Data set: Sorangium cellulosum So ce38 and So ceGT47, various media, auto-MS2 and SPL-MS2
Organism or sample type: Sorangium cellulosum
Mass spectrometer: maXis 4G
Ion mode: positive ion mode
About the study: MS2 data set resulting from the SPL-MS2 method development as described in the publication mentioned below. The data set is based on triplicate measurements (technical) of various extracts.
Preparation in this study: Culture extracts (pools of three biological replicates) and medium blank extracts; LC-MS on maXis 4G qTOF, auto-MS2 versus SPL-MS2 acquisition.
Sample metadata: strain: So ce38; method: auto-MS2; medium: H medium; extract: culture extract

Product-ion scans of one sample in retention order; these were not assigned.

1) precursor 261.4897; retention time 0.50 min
[157.1328,143]
[174.0186,103]
[213.0192,98]
[239.1060,999]
[240.1090,98]
[243.0657,217]
[244.0668,78]

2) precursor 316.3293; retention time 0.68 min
[152.0725,181]
[170.0818,963]
[171.0834,187]
[181.0974,187]
[199.1080,999]
[199.1457,123]
[235.1192,97]
[239.1382,245]
[298.1745,335]
[299.1818,125]

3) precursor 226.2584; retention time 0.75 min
[153.0679,32]
[154.0758,79]
[181.1338,157]
[209.1288,999]
[210.1324,138]
[211.1341,30]

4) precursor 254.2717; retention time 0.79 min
[167.1175,192]
[194.1291,307]
[195.1129,999]
[196.1162,129]
[220.1105,51]
[237.1356,56]

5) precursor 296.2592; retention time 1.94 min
[164.0940,999]
[165.0967,89]
[193.0816,33]
[216.0815,45]

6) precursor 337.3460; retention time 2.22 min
[149.0737,38]
[163.0507,56]
[173.1284,51]
[177.0662,59]
[177.1024,67]
[201.1257,42]
[205.0977,999]
[206.1005,130]
[244.1320,33]
[261.1573,137]

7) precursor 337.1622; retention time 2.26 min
[205.0977,999]
[316.1867,55]
[328.2049,84]
[333.1775,89]

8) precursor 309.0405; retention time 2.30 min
[163.0506,110]
[173.1299,127]
[177.0668,50]
[177.1025,78]
[183.1146,67]
[187.1073,123]
[201.1220,108]
[204.1333,200]
[205.0969,999]
[206.0991,106]

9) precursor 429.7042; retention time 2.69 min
[199.1792,173]
[203.1034,999]
[204.1069,194]
[216.1201,145]
[221.1049,114]
[227.1701,140]
[249.0990,140]
[350.1473,94]
[379.2078,115]
[417.2184,94]

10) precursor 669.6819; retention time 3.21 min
[213.1594,118]
[226.1189,253]
[243.1106,40]
[244.0931,43]
[261.1189,137]
[312.2256,47]
[341.1444,75]
[358.1713,999]
[359.1759,210]
[457.2385,128]

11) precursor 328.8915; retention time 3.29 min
[185.1018,115]
[194.1176,58]
[196.1458,69]
[211.1419,119]
[243.0864,99]
[253.1660,999]
[254.1689,157]
[270.1927,330]
[271.1932,57]
[323.3024,54]

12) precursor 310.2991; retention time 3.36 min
[149.0714,50]
[162.0796,30]
[163.0499,67]
[177.0656,49]
[177.1026,101]
[205.0975,999]
[206.1005,140]

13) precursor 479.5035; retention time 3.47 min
[199.1810,902]
[227.1760,501]
[236.0914,164]
[249.1596,212]
[250.1629,119]
[253.1179,999]
[254.1216,217]
[277.1558,124]
[315.6575,139]
[366.2018,105]

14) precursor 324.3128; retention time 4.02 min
[149.0716,52]
[163.0512,56]
[177.1027,112]
[205.0974,999]
[206.1016,122]

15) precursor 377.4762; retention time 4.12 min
[173.1297,87]
[187.1069,108]
[213.1234,999]
[214.1268,121]
[230.1485,101]
[242.1857,172]
[254.1520,109]
[341.2165,130]
[345.8608,142]
[346.1993,76]

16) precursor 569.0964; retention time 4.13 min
[227.1027,185]
[257.1250,322]
[356.1448,391]
[368.1557,215]
[426.2159,150]
[455.2130,191]
[467.7347,167]
[476.7395,999]
[477.2400,444]
[498.2671,180]

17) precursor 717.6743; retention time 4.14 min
[226.1189,317]
[280.1258,59]
[340.1609,135]
[341.1466,85]
[390.1752,65]
[476.7353,63]
[488.2095,123]
[505.2385,999]
[506.2411,275]
[507.2453,73]

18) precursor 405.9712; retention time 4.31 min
[171.1128,93]
[187.1092,90]
[213.1238,999]
[214.1271,164]
[240.1347,110]
[242.1869,146]
[258.1434,85]
[300.1869,81]
[311.2077,72]
[341.2175,76]

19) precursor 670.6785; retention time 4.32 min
[199.1079,71]
[199.1805,103]
[227.1753,380]
[274.1396,999]
[275.1432,116]
[298.2122,964]
[299.2156,132]
[369.2849,170]
[373.2083,98]
[397.2792,319]

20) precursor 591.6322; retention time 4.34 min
[185.1286,122]
[242.1137,74]
[260.1245,999]
[261.1269,98]
[332.1968,55]
[405.7566,71]
[407.1918,211]
[408.1931,47]

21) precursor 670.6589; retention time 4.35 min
[199.1797,134]
[227.1758,500]
[228.1797,120]
[274.1403,999]
[275.1433,173]
[298.2126,717]
[299.2166,136]
[369.2847,171]
[373.2059,113]
[397.2809,303]

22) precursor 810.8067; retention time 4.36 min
[213.1242,338]
[242.1872,391]
[258.1465,320]
[339.2022,845]
[341.2183,335]
[357.2123,999]
[442.3008,330]
[470.2951,791]
[471.3018,267]
[598.3878,464]

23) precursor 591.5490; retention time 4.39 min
[245.1269,51]
[260.1240,999]
[261.1281,140]
[271.0602,141]
[323.2085,60]
[332.1949,56]
[407.1921,285]
[408.1934,60]
[558.7996,206]
[559.3003,161]

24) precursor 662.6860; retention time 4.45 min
[185.1299,63]
[242.1145,98]
[313.1513,131]
[331.1610,999]
[332.1626,231]
[332.1982,51]
[333.1711,55]
[478.2267,220]
[479.2304,88]
[573.2979,62]

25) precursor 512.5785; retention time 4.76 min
[199.1809,340]
[215.1393,111]
[227.1754,755]
[228.1784,133]
[284.1979,80]
[298.2123,999]
[299.2162,172]
[369.2841,102]
[397.2780,111]
[426.2517,71]

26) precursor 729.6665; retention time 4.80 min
[298.1750,291]
[327.2021,388]
[355.1970,999]
[426.2345,295]
[426.2683,794]
[454.2637,706]
[524.2438,270]
[525.3004,681]
[526.3034,297]
[630.3223,489]

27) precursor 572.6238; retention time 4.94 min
[197.1290,39]
[213.1235,999]
[214.1267,156]
[233.1647,234]
[261.1597,304]
[262.1630,56]
[312.1906,74]
[358.2108,38]
[360.2276,44]
[417.2218,59]

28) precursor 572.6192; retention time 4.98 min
[197.1291,36]
[213.1239,999]
[214.1275,132]
[233.1651,167]
[234.1676,36]
[261.1598,240]
[262.1646,78]
[312.1929,67]

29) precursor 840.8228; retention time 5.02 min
[227.1768,75]
[298.2115,387]
[327.2025,69]
[355.1970,156]
[397.2795,112]
[444.2441,999]
[445.2466,237]
[543.3115,66]
[751.4665,112]
[752.4676,70]

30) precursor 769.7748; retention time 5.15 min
[199.1078,45]
[227.1760,112]
[298.2122,375]
[299.2139,47]
[355.1971,50]
[369.2858,69]
[373.2070,999]
[374.2103,168]
[397.2787,96]
[472.2756,71]

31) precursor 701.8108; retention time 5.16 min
[373.2069,124]
[536.2739,999]
[536.7753,454]
[537.2724,322]
[607.2949,379]
[607.7988,114]
[608.2955,131]
[609.8078,448]
[610.3122,234]
[610.8130,149]

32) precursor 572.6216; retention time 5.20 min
[213.1238,999]
[214.1252,157]
[233.1645,206]
[257.1150,34]
[261.1603,185]
[262.1622,46]
[312.1888,94]
[313.1995,37]

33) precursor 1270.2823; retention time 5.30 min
[295.1028,155]
[321.0808,140]
[421.3457,513]
[422.3481,185]
[439.3560,999]
[440.3594,337]
[457.3663,492]
[458.3690,264]
[615.3873,196]
[633.3978,146]

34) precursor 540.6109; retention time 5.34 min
[185.1648,243]
[199.1806,164]
[213.1602,999]
[214.1636,129]
[227.1756,540]
[229.1549,232]
[312.2279,814]
[313.2318,179]
[326.2435,382]
[425.3111,125]

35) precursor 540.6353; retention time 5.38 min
[185.1654,241]
[199.1804,186]
[213.1596,999]
[215.1390,131]
[227.1765,671]
[229.1551,238]
[312.2282,836]
[313.2311,205]
[326.2430,638]
[425.3122,186]

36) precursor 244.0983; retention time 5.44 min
[152.0211,101]
[166.0307,50]
[208.0476,82]
[208.0795,999]
[209.0829,174]

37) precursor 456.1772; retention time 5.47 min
[185.1658,74]
[199.1812,826]
[200.1834,121]
[213.1604,95]
[226.1198,44]
[227.1758,999]
[228.1793,156]
[229.1551,283]
[231.1692,166]
[340.1628,44]

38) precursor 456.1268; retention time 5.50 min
[199.1812,919]
[200.1846,128]
[213.1602,49]
[227.1760,999]
[228.1792,106]
[229.1548,276]
[230.1604,49]
[231.1695,204]
[232.1735,43]
[340.2621,44]

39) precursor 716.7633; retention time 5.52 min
[219.1502,171]
[247.1449,969]
[258.1457,854]
[259.1479,149]
[261.1602,214]
[346.2128,999]
[347.2155,210]
[360.2272,271]
[371.2278,141]
[459.2948,283]

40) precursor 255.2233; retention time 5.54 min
[171.0808,99]
[181.0660,168]
[199.0760,999]
[200.0798,163]
[209.0648,111]
[210.0672,115]
[226.0626,68]
[227.0706,789]
[228.0758,95]
[237.0558,274]

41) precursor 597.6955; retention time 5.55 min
[215.1394,120]
[270.1813,999]
[271.1856,202]
[341.2534,113]
[355.2706,200]
[369.2489,213]
[383.2644,528]
[384.2684,152]
[482.3323,219]
[483.3338,119]

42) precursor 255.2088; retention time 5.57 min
[171.0813,53]
[181.0659,269]
[182.0710,43]
[199.0761,999]
[200.0796,130]
[209.0614,104]
[227.0705,836]
[228.0738,114]
[237.0551,374]
[238.0590,81]

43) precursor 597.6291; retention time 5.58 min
[227.1765,146]
[255.0661,507]
[256.1653,200]
[270.1819,999]
[271.1830,203]
[369.2488,194]
[383.2645,619]
[384.2679,113]
[454.3389,206]
[482.3332,184]

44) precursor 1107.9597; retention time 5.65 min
[339.0931,108]
[403.3358,109]
[421.3456,612]
[422.3491,190]
[439.3564,999]
[440.3594,294]
[457.3669,412]
[458.3704,112]
[571.3962,146]
[615.3864,141]

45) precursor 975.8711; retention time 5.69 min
[163.0597,110]
[323.1338,151]
[381.3124,107]
[421.3457,223]
[422.3474,136]
[439.3564,679]
[440.3599,181]
[457.3657,999]
[458.3706,260]
[615.3871,105]

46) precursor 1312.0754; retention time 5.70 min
[157.0497,86]
[163.0597,85]
[175.0607,883]
[176.0662,100]
[321.0825,91]
[337.1128,999]
[338.1166,286]
[339.0938,87]
[339.1192,83]
[439.3569,103]

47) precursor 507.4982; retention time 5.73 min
[217.1337,774]
[218.1373,222]
[245.1288,999]
[246.1314,217]
[263.1398,402]
[264.1436,87]
[360.1913,246]
[392.1949,261]
[393.2005,88]
[501.8836,100]

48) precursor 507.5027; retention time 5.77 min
[217.1340,888]
[218.1364,135]
[245.1292,999]
[246.1321,142]
[263.1396,292]
[264.1422,55]
[360.1917,217]
[392.1972,350]
[393.1982,73]
[410.2046,60]

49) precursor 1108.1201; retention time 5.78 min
[339.0930,79]
[421.3452,518]
[422.3505,191]
[439.3564,999]
[440.3602,375]
[457.3665,150]
[458.3708,99]
[571.3997,117]
[597.3784,111]
[615.3888,77]

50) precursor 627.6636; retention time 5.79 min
[215.1387,183]
[286.1760,307]
[310.2122,494]
[328.2226,296]
[371.2646,213]
[381.2494,151]
[399.2597,999]
[400.2636,238]
[484.3482,105]
[512.3425,220]

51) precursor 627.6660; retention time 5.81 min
[215.1390,238]
[286.1753,340]
[310.2125,437]
[328.2237,321]
[329.2257,133]
[371.2650,286]
[399.2597,999]
[400.2625,263]
[484.3466,146]
[512.3423,152]

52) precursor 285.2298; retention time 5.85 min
[197.0600,83]
[213.0541,55]
[214.0618,68]
[225.0537,149]
[226.0575,60]
[229.0853,145]
[242.0571,336]
[253.0497,46]
[270.0526,999]
[271.0550,177]

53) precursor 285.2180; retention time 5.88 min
[197.0600,56]
[214.0631,51]
[225.0548,128]
[229.0863,128]
[230.0927,43]
[242.0578,292]
[243.0604,81]
[257.0813,53]
[270.0527,999]
[271.0551,172]

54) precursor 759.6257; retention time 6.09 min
[212.1035,544]
[230.1125,465]
[427.2209,401]
[555.3134,623]
[638.3481,425]
[749.8207,606]
[750.3209,959]
[750.8194,999]
[751.3153,643]
[751.8223,465]

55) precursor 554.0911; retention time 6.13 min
[215.1401,270]
[221.1286,582]
[227.1141,999]
[231.1125,394]
[243.1343,402]
[249.1241,536]
[267.1077,263]
[356.1557,474]
[390.2017,242]
[469.2393,275]

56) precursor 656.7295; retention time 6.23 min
[215.1391,450]
[221.1296,361]
[231.1130,999]
[243.1341,961]
[249.1234,664]
[277.1180,877]
[295.1288,363]
[344.1961,941]
[345.1974,295]
[491.2476,394]

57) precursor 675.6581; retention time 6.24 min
[169.0983,73]
[229.1180,98]
[245.1285,69]
[300.1914,999]
[301.1946,198]
[376.1847,110]
[388.1508,85]
[447.2573,225]
[448.2654,56]
[544.2755,56]

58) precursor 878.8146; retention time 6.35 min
[293.0982,202]
[317.0773,262]
[335.0876,667]
[336.0902,148]
[374.0984,389]
[392.1082,910]
[393.1122,261]
[666.1886,283]
[684.1995,999]
[685.1984,307]

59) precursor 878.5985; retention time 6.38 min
[293.0977,280]
[317.0769,524]
[335.0876,463]
[374.0988,613]
[392.1085,729]
[393.1118,228]
[666.1890,400]
[684.1987,999]
[685.2010,386]
[702.2053,171]

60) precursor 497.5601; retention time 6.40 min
[219.2115,563]
[220.2141,173]
[229.1799,248]
[237.2218,999]
[238.2245,213]
[255.2320,434]
[256.2338,107]
[311.2577,393]
[329.2690,365]
[347.2810,179]

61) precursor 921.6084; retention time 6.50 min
[293.0981,329]
[317.0770,297]
[335.0863,442]
[374.0976,434]
[390.0927,233]
[392.1085,860]
[666.1893,344]
[684.1985,999]
[685.1988,305]
[686.1956,221]

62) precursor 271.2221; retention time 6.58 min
[153.0198,91]
[197.0602,129]
[201.0564,107]
[215.0699,748]
[216.0730,180]
[225.0550,75]
[243.0653,999]
[244.0691,147]
[253.0492,360]
[254.0530,129]

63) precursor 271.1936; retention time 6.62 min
[153.0190,171]
[197.0595,168]
[200.0469,82]
[215.0702,999]
[216.0739,137]
[226.0599,78]
[243.0655,869]
[244.0688,92]
[253.0500,559]
[254.0520,80]

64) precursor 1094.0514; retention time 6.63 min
[239.0918,274]
[245.1016,273]
[253.1079,431]
[257.1021,430]
[271.0610,240]
[271.1176,877]
[289.1285,311]
[307.1380,577]
[321.1547,999]
[453.1951,375]

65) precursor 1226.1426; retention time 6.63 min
[253.1072,144]
[257.1026,261]
[271.1172,464]
[293.1237,175]
[307.1378,388]
[321.1541,999]
[439.1812,252]
[453.1949,320]
[1221.9928,804]
[1222.9955,406]

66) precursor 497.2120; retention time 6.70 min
[317.0778,999]
[318.0803,125]
[319.0732,58]
[335.0879,735]
[336.0905,97]
[337.0851,62]
[346.1036,110]
[374.0981,85]
[375.1025,61]
[392.1089,56]

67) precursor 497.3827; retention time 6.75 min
[317.0779,999]
[318.0807,260]
[319.0753,142]
[335.0880,696]
[336.0891,168]
[337.0851,77]
[346.1043,149]
[374.1009,101]
[375.1028,49]
[392.1104,59]

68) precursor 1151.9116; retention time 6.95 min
[169.1236,102]
[187.1338,329]
[205.1439,999]
[206.1483,202]
[271.1187,341]
[289.1277,92]
[307.1378,187]
[321.1539,618]
[365.2166,194]
[467.2090,97]

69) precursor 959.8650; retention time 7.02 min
[233.1904,120]
[421.3452,445]
[422.3482,196]
[439.3552,999]
[440.3587,286]
[441.3605,122]
[457.3662,765]
[458.3698,217]
[597.3768,156]
[633.3965,102]

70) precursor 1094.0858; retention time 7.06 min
[239.0920,371]
[253.1069,388]
[257.1021,401]
[271.1180,794]
[289.1282,490]
[293.1220,227]
[307.1390,469]
[321.1538,999]
[431.1910,240]
[453.1943,306]

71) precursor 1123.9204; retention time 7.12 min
[253.1042,158]
[271.1176,268]
[289.1282,125]
[307.1384,171]
[321.1541,999]
[321.1914,330]
[322.1606,117]
[323.1330,423]
[337.1465,239]
[483.2027,136]

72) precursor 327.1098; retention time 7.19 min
[208.9839,42]
[209.9942,86]
[210.9991,39]
[234.9999,46]
[237.0161,44]
[273.0520,56]
[291.0620,999]
[292.0662,150]
[293.0552,82]
[309.0721,168]

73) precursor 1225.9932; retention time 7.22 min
[271.1151,118]
[289.1288,85]
[293.1216,59]
[307.1361,146]
[321.1527,124]
[321.1916,62]
[431.1911,56]
[1221.9941,999]
[1222.9938,362]
[1223.9969,100]

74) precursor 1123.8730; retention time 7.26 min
[161.1178,225]
[239.0916,187]
[253.1074,384]
[271.1176,570]
[289.1278,436]
[307.1382,821]
[321.1538,779]
[321.1899,349]
[337.1482,999]
[432.1929,134]

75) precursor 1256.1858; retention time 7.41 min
[253.1060,206]
[271.1170,725]
[289.1268,261]
[307.1386,623]
[321.1542,999]
[321.1922,256]
[322.1567,206]
[337.1489,669]
[439.1816,261]
[467.2108,227]

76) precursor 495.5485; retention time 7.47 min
[153.1290,104]
[171.1381,999]
[172.1423,191]
[209.0813,104]
[227.0908,90]
[253.1084,142]
[257.1024,214]
[271.1164,234]
[272.1216,103]
[349.2235,176]

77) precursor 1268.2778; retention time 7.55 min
[253.1067,117]
[271.1177,313]
[307.1386,262]
[321.1538,999]
[321.1898,205]
[322.1582,129]
[337.1487,71]
[431.1896,82]
[467.2108,100]
[627.2830,60]

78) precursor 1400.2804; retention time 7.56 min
[253.1093,188]
[271.1178,401]
[289.1274,189]
[307.1372,171]
[321.1537,999]
[321.1891,324]
[322.1565,245]
[431.1878,170]
[439.1800,190]
[467.2107,288]

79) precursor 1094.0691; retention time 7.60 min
[239.0914,254]
[253.1069,362]
[271.1183,999]
[272.1229,211]
[289.1277,378]
[293.1221,217]
[307.1382,672]
[321.1546,497]
[431.1899,257]
[453.1956,284]

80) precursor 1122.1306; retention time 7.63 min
[239.0917,243]
[253.1067,206]
[257.1015,304]
[271.1172,781]
[289.1280,376]
[307.1380,458]
[321.1541,999]
[335.2063,218]
[431.1900,195]
[453.1954,237]

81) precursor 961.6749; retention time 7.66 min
[239.0912,199]
[271.1164,269]
[321.1556,166]
[419.3304,245]
[421.3413,163]
[437.3391,848]
[438.3447,468]
[439.3515,306]
[455.3507,999]
[456.3536,526]

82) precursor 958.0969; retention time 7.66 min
[419.3299,182]
[421.3413,82]
[437.3405,913]
[438.3435,341]
[439.3534,98]
[455.3505,999]
[456.3539,398]
[457.3635,81]
[473.3608,184]
[613.3718,167]

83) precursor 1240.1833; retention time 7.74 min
[253.1072,132]
[271.1180,378]
[289.1282,121]
[307.1385,252]
[321.1547,999]
[321.1906,298]
[322.1577,159]
[431.1902,115]
[439.1802,239]
[467.2112,121]

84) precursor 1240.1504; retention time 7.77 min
[253.1071,130]
[271.1179,367]
[289.1282,106]
[307.1387,251]
[321.1549,999]
[321.1907,267]
[322.1578,142]
[431.1904,103]
[439.1801,187]
[467.2113,122]

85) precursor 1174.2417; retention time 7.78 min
[253.1068,200]
[271.1177,565]
[289.1283,159]
[307.1381,313]
[321.1544,999]
[321.1906,354]
[322.1578,188]
[431.1894,233]
[439.1795,206]
[467.2104,225]

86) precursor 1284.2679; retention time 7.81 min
[171.1386,106]
[271.1181,136]
[293.1231,92]
[321.1544,999]
[322.1573,148]
[323.1337,565]
[324.1364,91]
[349.2219,294]
[455.1750,89]
[483.2058,306]

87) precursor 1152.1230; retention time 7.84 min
[171.1380,209]
[205.1435,292]
[253.1073,140]
[271.1181,154]
[321.1543,999]
[322.1571,146]
[323.1335,688]
[324.1367,141]
[349.2225,253]
[483.2026,185]

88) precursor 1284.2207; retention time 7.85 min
[189.1475,174]
[271.1194,212]
[293.1256,142]
[307.1377,183]
[321.1545,999]
[322.1562,162]
[323.1330,783]
[337.1479,160]
[349.2210,308]
[483.2048,395]

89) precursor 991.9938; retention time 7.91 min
[171.1390,439]
[189.1490,134]
[271.1180,480]
[281.1729,140]
[321.1539,987]
[322.1578,129]
[323.1328,999]
[324.1347,145]
[349.2207,204]
[350.2253,112]

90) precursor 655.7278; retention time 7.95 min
[171.1382,879]
[189.1496,258]
[209.0813,247]
[239.0906,310]
[245.1015,226]
[253.1074,720]
[257.1016,373]
[271.1175,999]
[289.1279,290]
[307.1384,318]

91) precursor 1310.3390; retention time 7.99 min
[253.1068,560]
[271.1173,999]
[307.1384,939]
[321.1526,435]
[335.2054,423]
[349.2210,769]
[417.1747,297]
[431.1890,291]
[453.1959,664]
[467.2108,290]

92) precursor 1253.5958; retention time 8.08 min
[253.1068,461]
[271.1173,865]
[272.1206,496]
[289.1274,376]
[307.1386,478]
[321.1542,999]
[321.1901,445]
[431.1914,417]
[453.1967,461]
[467.2108,445]

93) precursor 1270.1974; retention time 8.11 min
[253.1063,335]
[271.1174,878]
[289.1275,344]
[307.1384,813]
[321.1543,947]
[323.1333,999]
[349.2212,568]
[439.1791,358]
[467.2100,273]
[469.1892,300]

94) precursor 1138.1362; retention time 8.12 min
[171.1378,328]
[189.1484,305]
[253.1071,321]
[271.1178,701]
[289.1270,271]
[307.1371,545]
[321.1539,999]
[323.1324,705]
[349.2223,379]
[365.2153,297]

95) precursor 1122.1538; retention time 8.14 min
[253.1065,211]
[257.1019,189]
[271.1176,775]
[272.1205,186]
[289.1280,206]
[307.1390,397]
[321.1540,999]
[321.1890,185]
[453.1954,223]
[467.2104,195]

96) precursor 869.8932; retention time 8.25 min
[210.0873,204]
[258.1260,174]
[456.2086,170]
[594.2523,234]
[612.2624,207]
[731.3374,553]
[732.3429,239]
[851.3699,999]
[852.3738,557]
[853.3777,248]

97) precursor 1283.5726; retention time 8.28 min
[189.1485,196]
[253.1070,211]
[271.1174,459]
[307.1386,425]
[321.1541,999]
[322.1564,176]
[337.1488,642]
[349.2214,487]
[439.1786,201]
[467.2103,194]

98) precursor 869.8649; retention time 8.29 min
[210.0866,248]
[474.2194,241]
[594.2545,332]
[612.2631,325]
[665.2905,202]
[731.3365,525]
[732.3425,232]
[833.3539,276]
[851.3681,999]
[852.3704,509]

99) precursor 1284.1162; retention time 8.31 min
[253.1074,219]
[271.1176,487]
[289.1269,239]
[307.1380,392]
[321.1538,999]
[337.1496,748]
[349.2202,441]
[365.2160,469]
[431.1904,217]
[439.1787,242]

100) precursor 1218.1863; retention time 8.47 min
[245.1029,178]
[271.1175,352]
[307.1380,346]
[321.1539,999]
[337.1494,390]
[349.2230,343]
[431.1938,217]
[453.1939,320]
[467.2105,277]
[495.2801,238]
